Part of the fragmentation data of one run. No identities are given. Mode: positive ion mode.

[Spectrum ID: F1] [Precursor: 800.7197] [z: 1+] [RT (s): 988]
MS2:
m=57.0706 h=0.021
m=60.0815 h=0.022
m=86.0969 h=0.120
m=116.9681 h=0.127
m=124.9997 h=0.062
m=184.0731 h=0.745
m=195.0360 h=0.158
m=237.0825 h=0.127
m=564.6436 h=1.000
m=565.6471 h=0.186

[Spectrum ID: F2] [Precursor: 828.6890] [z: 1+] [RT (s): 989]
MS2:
m=86.0969 h=0.179
m=124.9998 h=0.101
m=184.0732 h=1.000
m=195.0363 h=0.035
m=252.2683 h=0.075
m=264.2682 h=0.422
m=630.6178 h=0.065
m=648.6287 h=0.062
m=810.6830 h=0.054
m=828.6876 h=0.069

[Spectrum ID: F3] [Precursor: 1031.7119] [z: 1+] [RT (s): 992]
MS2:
m=86.0970 h=0.199
m=93.0772 h=0.044
m=146.9816 h=0.214
m=282.2780 h=0.040
m=308.2944 h=0.076
m=654.6151 h=0.665
m=655.6198 h=0.111
m=778.6084 h=0.193
m=837.6810 h=1.000
m=838.6844 h=0.184

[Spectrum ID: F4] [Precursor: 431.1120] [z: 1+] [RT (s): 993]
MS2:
m=92.0203 h=0.039
m=116.9682 h=0.968
m=134.9786 h=0.077
m=152.9893 h=0.037
m=195.0361 h=1.000
m=237.0828 h=0.751
m=238.0868 h=0.029

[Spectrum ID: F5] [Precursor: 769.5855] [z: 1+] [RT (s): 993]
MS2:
m=60.0816 h=0.131
m=84.0814 h=0.041
m=128.0707 h=1.000
m=141.0657 h=0.132
m=184.0733 h=0.092
m=299.2133 h=0.049
m=471.2984 h=0.641
m=472.3021 h=0.073
m=489.3091 h=0.084
m=769.5814 h=0.056

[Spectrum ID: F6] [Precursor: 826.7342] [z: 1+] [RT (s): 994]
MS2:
m=59.0612 h=0.066
m=86.0970 h=0.053
m=116.9682 h=0.317
m=125.0000 h=0.027
m=184.0733 h=0.327
m=195.0360 h=0.425
m=237.0829 h=0.122
m=340.3933 h=0.021
m=590.6591 h=1.000
m=591.6631 h=0.177

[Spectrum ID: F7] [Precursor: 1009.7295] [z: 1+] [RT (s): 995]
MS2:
m=86.0970 h=0.145
m=124.9999 h=0.091
m=184.0732 h=1.000
m=815.6996 h=0.193
m=816.7022 h=0.027

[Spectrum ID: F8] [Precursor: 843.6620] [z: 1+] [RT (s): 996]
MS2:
m=86.0970 h=0.093
m=116.9682 h=0.707
m=117.9714 h=0.026
m=124.9998 h=0.052
m=152.9887 h=0.025
m=184.0732 h=0.573
m=185.0768 h=0.051
m=195.0360 h=1.000
m=196.0394 h=0.073
m=278.2843 h=0.026

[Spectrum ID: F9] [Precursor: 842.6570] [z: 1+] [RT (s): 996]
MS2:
m=60.0815 h=0.027
m=86.0970 h=0.141
m=116.9682 h=0.673
m=124.9999 h=0.078
m=134.9784 h=0.028
m=184.0732 h=0.863
m=185.0769 h=0.040
m=195.0360 h=1.000
m=196.0391 h=0.025
m=278.2836 h=0.023

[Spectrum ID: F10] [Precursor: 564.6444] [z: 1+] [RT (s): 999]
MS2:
m=116.9682 h=0.569
m=118.9838 h=0.040
m=159.0150 h=0.032
m=184.8561 h=0.031
m=195.0360 h=1.000
m=268.9493 h=0.068
m=310.9962 h=0.061
m=329.0070 h=0.091
m=371.0540 h=0.631
m=564.6440 h=0.685

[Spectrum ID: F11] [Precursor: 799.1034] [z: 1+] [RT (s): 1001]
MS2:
m=86.0970 h=0.048
m=124.9998 h=0.022
m=184.0733 h=0.274
m=217.0178 h=1.000
m=218.0213 h=0.022
m=337.2737 h=0.025
m=411.0465 h=0.330

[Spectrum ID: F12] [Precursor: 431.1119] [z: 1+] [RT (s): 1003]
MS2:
m=116.9682 h=0.995
m=134.9787 h=0.073
m=152.9892 h=0.033
m=195.0361 h=1.000
m=196.0396 h=0.023
m=237.0827 h=0.785
m=238.0863 h=0.025

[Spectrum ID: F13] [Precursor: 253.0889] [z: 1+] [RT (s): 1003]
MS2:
m=59.0612 h=1.000
m=108.9269 h=0.480
m=116.9682 h=0.501
m=126.9372 h=0.083
m=132.9631 h=0.108
m=150.9555 h=0.034
m=168.9839 h=0.317
m=193.0034 h=0.025
m=195.0361 h=0.441
m=211.0307 h=0.044

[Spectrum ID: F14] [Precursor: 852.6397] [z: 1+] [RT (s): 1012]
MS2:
m=60.0814 h=0.020
m=86.0969 h=0.063
m=95.0861 h=0.020
m=125.0001 h=0.024
m=184.0731 h=0.217
m=217.0178 h=0.628
m=218.0213 h=0.023
m=658.6097 h=1.000
m=659.6116 h=0.149

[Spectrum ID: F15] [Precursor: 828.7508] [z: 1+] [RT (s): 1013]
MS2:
m=86.0969 h=0.021
m=116.9681 h=0.137
m=184.0731 h=0.139
m=195.0358 h=0.184
m=237.0825 h=0.137
m=284.3307 h=0.022
m=340.3928 h=0.022
m=592.6746 h=1.000
m=593.6779 h=0.175

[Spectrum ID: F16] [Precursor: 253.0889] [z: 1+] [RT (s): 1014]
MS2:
m=59.0612 h=1.000
m=108.9268 h=0.402
m=116.9681 h=0.498
m=126.9371 h=0.073
m=132.9630 h=0.106
m=150.9559 h=0.039
m=168.9839 h=0.279
m=193.0031 h=0.054
m=195.0359 h=0.479
m=211.0313 h=0.030

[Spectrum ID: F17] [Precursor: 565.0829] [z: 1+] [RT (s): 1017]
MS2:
m=116.9681 h=0.614
m=118.9837 h=0.046
m=159.0147 h=0.038
m=184.8556 h=0.029
m=195.0359 h=1.000
m=268.9488 h=0.059
m=310.9962 h=0.059
m=329.0070 h=0.096
m=371.0538 h=0.696
m=372.0573 h=0.033

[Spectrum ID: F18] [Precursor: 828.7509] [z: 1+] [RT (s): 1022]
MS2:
m=116.9681 h=0.139
m=184.0733 h=0.053
m=195.0360 h=0.188
m=237.0828 h=0.135
m=340.3939 h=0.022
m=592.6750 h=1.000
m=593.6783 h=0.154

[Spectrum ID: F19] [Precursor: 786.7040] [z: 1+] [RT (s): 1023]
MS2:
m=57.0707 h=0.030
m=71.0862 h=0.022
m=86.0969 h=0.084
m=116.9684 h=0.022
m=124.9998 h=0.050
m=184.0732 h=0.507
m=284.3306 h=0.030
m=340.3932 h=0.026
m=592.6749 h=1.000
m=593.6779 h=0.165

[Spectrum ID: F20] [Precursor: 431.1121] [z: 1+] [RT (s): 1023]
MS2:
m=92.0227 h=0.021
m=116.9682 h=0.955
m=134.9787 h=0.061
m=152.9893 h=0.033
m=195.0361 h=1.000
m=196.0392 h=0.029
m=237.0827 h=0.704
m=238.0859 h=0.027

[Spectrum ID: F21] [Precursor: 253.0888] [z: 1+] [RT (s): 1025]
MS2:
m=59.0612 h=1.000
m=108.9268 h=0.629
m=116.9681 h=0.541
m=126.9370 h=0.093
m=132.9629 h=0.168
m=150.9554 h=0.040
m=168.9838 h=0.453
m=193.0029 h=0.037
m=195.0360 h=0.458
m=211.0309 h=0.047

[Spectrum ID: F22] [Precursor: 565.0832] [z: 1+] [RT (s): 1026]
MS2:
m=116.9681 h=0.517
m=118.9838 h=0.036
m=159.0147 h=0.030
m=184.8560 h=0.029
m=195.0360 h=1.000
m=268.9493 h=0.068
m=310.9967 h=0.060
m=329.0070 h=0.102
m=371.0540 h=0.604
m=372.0568 h=0.035

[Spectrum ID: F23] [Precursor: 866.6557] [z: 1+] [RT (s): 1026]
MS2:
m=95.0861 h=0.024
m=116.9681 h=0.033
m=195.0357 h=0.048
m=217.0178 h=0.648
m=672.6257 h=1.000
m=673.6290 h=0.190

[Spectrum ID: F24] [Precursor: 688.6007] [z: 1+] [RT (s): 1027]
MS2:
m=67.0549 h=0.099
m=71.0861 h=0.120
m=81.0704 h=0.138
m=95.0859 h=0.159
m=109.1017 h=0.135
m=161.1325 h=0.097
m=319.2236 h=0.166
m=332.2356 h=0.122
m=369.3507 h=0.323
m=688.5986 h=1.000

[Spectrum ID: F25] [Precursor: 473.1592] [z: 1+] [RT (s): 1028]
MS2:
m=59.0611 h=0.059
m=92.0206 h=0.067
m=116.9681 h=0.953
m=134.9786 h=0.109
m=152.9886 h=0.032
m=195.0361 h=1.000
m=237.0827 h=0.983
m=413.2648 h=0.060

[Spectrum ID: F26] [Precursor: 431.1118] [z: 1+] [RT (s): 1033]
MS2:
m=116.9682 h=0.898
m=134.9785 h=0.067
m=152.9890 h=0.040
m=195.0361 h=1.000
m=196.0396 h=0.022
m=237.0827 h=0.724

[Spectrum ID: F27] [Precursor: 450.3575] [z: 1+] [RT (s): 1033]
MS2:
m=57.0707 h=0.060
m=59.0612 h=0.224
m=60.0816 h=1.000
m=71.0863 h=0.097
m=85.1019 h=0.046
m=86.1050 h=0.024
m=149.0232 h=0.255
m=150.0268 h=0.033
m=167.0338 h=0.032
m=279.1581 h=0.025

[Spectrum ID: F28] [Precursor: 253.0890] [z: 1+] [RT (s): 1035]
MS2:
m=59.0612 h=1.000
m=92.0234 h=0.034
m=108.9268 h=0.575
m=116.9682 h=0.481
m=126.9372 h=0.084
m=132.9629 h=0.160
m=150.9561 h=0.033
m=168.9839 h=0.388
m=195.0360 h=0.441
m=211.0305 h=0.046

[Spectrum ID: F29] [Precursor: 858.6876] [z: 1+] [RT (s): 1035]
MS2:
m=60.0816 h=0.026
m=86.0970 h=0.087
m=116.9681 h=0.675
m=124.9999 h=0.050
m=134.9786 h=0.028
m=152.9890 h=0.021
m=184.0732 h=0.509
m=195.0360 h=1.000

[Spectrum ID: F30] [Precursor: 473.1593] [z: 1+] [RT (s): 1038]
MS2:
m=59.0612 h=0.028
m=92.0203 h=0.090
m=116.9682 h=0.853
m=134.9788 h=0.080
m=152.9886 h=0.031
m=195.0360 h=1.000
m=196.0403 h=0.028
m=237.0828 h=0.847
m=238.0849 h=0.026
m=413.2668 h=0.077

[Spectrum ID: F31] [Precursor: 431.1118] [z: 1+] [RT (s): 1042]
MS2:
m=116.9682 h=0.858
m=134.9785 h=0.071
m=152.9891 h=0.044
m=195.0361 h=1.000
m=196.0401 h=0.021
m=237.0828 h=0.780
m=238.0858 h=0.028

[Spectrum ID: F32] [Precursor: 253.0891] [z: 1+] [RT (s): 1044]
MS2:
m=59.0612 h=1.000
m=108.9269 h=0.632
m=116.9682 h=0.521
m=126.9372 h=0.122
m=132.9630 h=0.174
m=150.9555 h=0.047
m=168.9839 h=0.435
m=193.0035 h=0.043
m=195.0361 h=0.444
m=211.0303 h=0.049

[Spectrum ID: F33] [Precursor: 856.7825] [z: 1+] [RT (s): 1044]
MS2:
m=68.9682 h=0.045
m=71.0863 h=0.027
m=95.0858 h=0.021
m=116.9682 h=0.164
m=184.0733 h=0.050
m=195.0361 h=0.207
m=237.0828 h=0.140
m=312.3618 h=0.021
m=620.7065 h=1.000
m=621.7098 h=0.215

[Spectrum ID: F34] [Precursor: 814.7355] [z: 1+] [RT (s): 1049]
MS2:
m=57.0707 h=0.026
m=68.9680 h=0.050
m=71.0863 h=0.025
m=86.0970 h=0.046
m=124.9999 h=0.026
m=184.0732 h=0.287
m=312.3620 h=0.029
m=340.3933 h=0.023
m=620.7062 h=1.000
m=621.7094 h=0.166

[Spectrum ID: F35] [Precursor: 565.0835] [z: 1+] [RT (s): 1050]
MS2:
m=116.9681 h=0.621
m=118.9838 h=0.036
m=159.0146 h=0.030
m=184.8560 h=0.033
m=195.0360 h=1.000
m=268.9493 h=0.070
m=310.9965 h=0.062
m=329.0071 h=0.092
m=371.0539 h=0.637
m=372.0569 h=0.032

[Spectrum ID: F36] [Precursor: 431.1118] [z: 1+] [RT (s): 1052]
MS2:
m=116.9682 h=1.000
m=134.9787 h=0.079
m=152.9893 h=0.030
m=195.0361 h=0.985
m=196.0393 h=0.021
m=237.0828 h=0.704
m=238.0859 h=0.024

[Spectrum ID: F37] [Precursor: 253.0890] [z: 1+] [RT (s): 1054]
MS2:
m=59.0612 h=1.000
m=92.0216 h=0.033
m=108.9268 h=0.603
m=116.9682 h=0.503
m=126.9370 h=0.113
m=132.9629 h=0.136
m=150.9732 h=0.034
m=168.9838 h=0.455
m=195.0359 h=0.424
m=211.0306 h=0.056

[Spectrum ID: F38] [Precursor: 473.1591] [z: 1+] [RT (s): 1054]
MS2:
m=59.0611 h=0.052
m=92.0193 h=0.043
m=116.9682 h=0.833
m=134.9786 h=0.066
m=195.0360 h=1.000
m=237.0827 h=0.790
m=238.0865 h=0.023
m=413.2654 h=0.062

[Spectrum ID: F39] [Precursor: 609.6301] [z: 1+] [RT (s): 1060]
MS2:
m=57.0706 h=0.040
m=59.0612 h=0.742
m=60.0816 h=1.000
m=71.0861 h=0.037
m=85.1019 h=0.026
m=92.0241 h=0.040
m=355.0711 h=0.032

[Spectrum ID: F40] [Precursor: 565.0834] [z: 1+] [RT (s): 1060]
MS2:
m=116.9682 h=0.578
m=118.9839 h=0.038
m=184.8556 h=0.030
m=195.0360 h=1.000
m=196.0399 h=0.028
m=268.9492 h=0.069
m=310.9965 h=0.064
m=329.0073 h=0.097
m=371.0540 h=0.685
m=372.0573 h=0.031

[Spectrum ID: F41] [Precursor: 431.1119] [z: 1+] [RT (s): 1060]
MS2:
m=116.9682 h=0.865
m=134.9786 h=0.061
m=152.9893 h=0.032
m=195.0361 h=1.000
m=237.0828 h=0.695
m=238.0863 h=0.029

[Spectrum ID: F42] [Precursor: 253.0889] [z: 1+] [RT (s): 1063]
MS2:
m=59.0612 h=1.000
m=108.9268 h=0.573
m=116.9681 h=0.471
m=126.9372 h=0.108
m=132.9629 h=0.154
m=150.9554 h=0.032
m=168.9838 h=0.425
m=193.0033 h=0.033
m=195.0360 h=0.411
m=211.0305 h=0.046

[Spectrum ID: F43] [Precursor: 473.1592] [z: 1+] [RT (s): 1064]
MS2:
m=59.0612 h=0.040
m=116.9682 h=1.000
m=134.9788 h=0.056
m=152.9893 h=0.043
m=195.0361 h=0.998
m=237.0827 h=0.734
m=238.0868 h=0.022
m=413.2658 h=0.061

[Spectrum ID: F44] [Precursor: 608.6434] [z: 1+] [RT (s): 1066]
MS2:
m=57.0707 h=0.052
m=59.0612 h=1.000
m=71.0862 h=0.055
m=85.1018 h=0.035
m=284.3318 h=0.032
m=285.3358 h=0.021
m=328.3212 h=0.081
m=550.5921 h=0.069

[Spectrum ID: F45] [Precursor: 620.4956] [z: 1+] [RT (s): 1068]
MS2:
m=57.0707 h=0.024
m=71.0863 h=0.024
m=116.9681 h=0.617
m=134.9784 h=0.021
m=195.0360 h=1.000
m=196.0394 h=0.022
m=426.4675 h=0.063

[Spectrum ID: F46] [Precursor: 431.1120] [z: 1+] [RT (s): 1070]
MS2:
m=116.9682 h=0.841
m=134.9788 h=0.055
m=152.9889 h=0.042
m=195.0360 h=1.000
m=196.0393 h=0.023
m=237.0827 h=0.687
m=238.0864 h=0.024

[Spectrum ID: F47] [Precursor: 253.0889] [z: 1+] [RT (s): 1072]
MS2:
m=59.0612 h=1.000
m=92.0199 h=0.034
m=108.9268 h=0.551
m=116.9682 h=0.528
m=126.9372 h=0.095
m=132.9630 h=0.134
m=150.9559 h=0.030
m=168.9839 h=0.423
m=195.0360 h=0.435
m=211.0308 h=0.046

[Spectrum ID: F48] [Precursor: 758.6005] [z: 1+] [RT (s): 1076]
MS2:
m=86.0970 h=0.171
m=95.0861 h=0.049
m=109.1013 h=0.047
m=116.9681 h=0.258
m=124.9999 h=0.088
m=147.1170 h=0.047
m=184.0732 h=1.000
m=195.0361 h=0.382
m=369.3516 h=0.130
m=370.3544 h=0.068

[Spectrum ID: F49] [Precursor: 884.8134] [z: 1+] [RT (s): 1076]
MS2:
m=71.0862 h=0.023
m=72.0829 h=0.045
m=95.0859 h=0.023
m=116.9682 h=0.135
m=195.0361 h=0.175
m=237.0828 h=0.138
m=340.3935 h=0.042
m=648.7377 h=1.000
m=649.7407 h=0.179

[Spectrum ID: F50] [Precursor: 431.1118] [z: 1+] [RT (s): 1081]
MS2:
m=92.0217 h=0.036
m=116.9682 h=0.987
m=134.9785 h=0.063
m=152.9890 h=0.037
m=195.0360 h=1.000
m=196.0395 h=0.024
m=237.0827 h=0.728
m=238.0856 h=0.026

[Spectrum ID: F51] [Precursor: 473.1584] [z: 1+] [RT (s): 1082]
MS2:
m=59.0612 h=0.047
m=92.0200 h=0.049
m=116.9682 h=1.000
m=134.9786 h=0.091
m=152.9890 h=0.042
m=195.0361 h=0.998
m=196.0399 h=0.021
m=237.0827 h=0.892

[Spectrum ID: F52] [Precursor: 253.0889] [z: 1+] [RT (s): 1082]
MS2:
m=59.0612 h=1.000
m=92.0204 h=0.032
m=108.9268 h=0.533
m=116.9682 h=0.515
m=126.9372 h=0.103
m=132.9630 h=0.129
m=150.9559 h=0.027
m=168.9839 h=0.423
m=195.0362 h=0.439
m=211.0305 h=0.045

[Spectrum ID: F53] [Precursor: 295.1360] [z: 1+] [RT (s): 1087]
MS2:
m=59.0612 h=0.063
m=92.0191 h=0.113
m=92.0251 h=0.061
m=95.0862 h=0.049
m=116.9682 h=0.803
m=134.9782 h=0.039
m=135.0811 h=0.039
m=195.0361 h=1.000
m=237.0826 h=0.630
m=277.2150 h=0.047

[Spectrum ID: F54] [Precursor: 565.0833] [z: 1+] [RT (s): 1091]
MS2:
m=116.9682 h=0.578
m=118.9839 h=0.038
m=184.8557 h=0.034
m=195.0361 h=1.000
m=268.9496 h=0.065
m=310.9966 h=0.067
m=329.0069 h=0.093
m=353.0444 h=0.027
m=371.0542 h=0.672
m=372.0574 h=0.035

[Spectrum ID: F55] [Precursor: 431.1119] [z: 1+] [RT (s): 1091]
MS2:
m=116.9681 h=0.889
m=134.9785 h=0.063
m=152.9890 h=0.033
m=195.0360 h=1.000
m=196.0392 h=0.030
m=237.0826 h=0.750
m=238.0860 h=0.026

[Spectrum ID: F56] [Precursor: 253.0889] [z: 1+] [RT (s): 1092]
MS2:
m=59.0612 h=1.000
m=108.9268 h=0.598
m=116.9682 h=0.495
m=126.9371 h=0.097
m=132.9629 h=0.131
m=150.9560 h=0.030
m=150.9733 h=0.042
m=168.9839 h=0.443
m=195.0361 h=0.429
m=211.0308 h=0.059

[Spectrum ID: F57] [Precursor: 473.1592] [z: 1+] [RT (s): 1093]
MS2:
m=59.0611 h=0.035
m=116.9682 h=0.986
m=134.9788 h=0.078
m=195.0360 h=1.000
m=196.0392 h=0.035
m=237.0827 h=0.846
m=238.0855 h=0.021

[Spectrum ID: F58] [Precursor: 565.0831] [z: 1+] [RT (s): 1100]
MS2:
m=116.9682 h=0.595
m=118.9839 h=0.042
m=159.0148 h=0.036
m=184.8558 h=0.031
m=195.0360 h=1.000
m=268.9493 h=0.061
m=310.9967 h=0.054
m=329.0074 h=0.094
m=371.0541 h=0.627
m=372.0579 h=0.031

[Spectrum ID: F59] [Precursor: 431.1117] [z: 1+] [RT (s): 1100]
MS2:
m=116.9682 h=0.919
m=134.9784 h=0.065
m=152.9891 h=0.042
m=195.0361 h=1.000
m=196.0395 h=0.022
m=237.0827 h=0.725
m=238.0862 h=0.022

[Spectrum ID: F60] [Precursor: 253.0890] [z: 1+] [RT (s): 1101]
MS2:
m=59.0612 h=1.000
m=92.0218 h=0.038
m=108.9268 h=0.556
m=116.9682 h=0.497
m=126.9371 h=0.086
m=132.9630 h=0.122
m=150.9559 h=0.035
m=168.9839 h=0.429
m=195.0362 h=0.434
m=211.0309 h=0.063

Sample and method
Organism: Homo sapiens
Acquired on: Q-Exactive MS
Study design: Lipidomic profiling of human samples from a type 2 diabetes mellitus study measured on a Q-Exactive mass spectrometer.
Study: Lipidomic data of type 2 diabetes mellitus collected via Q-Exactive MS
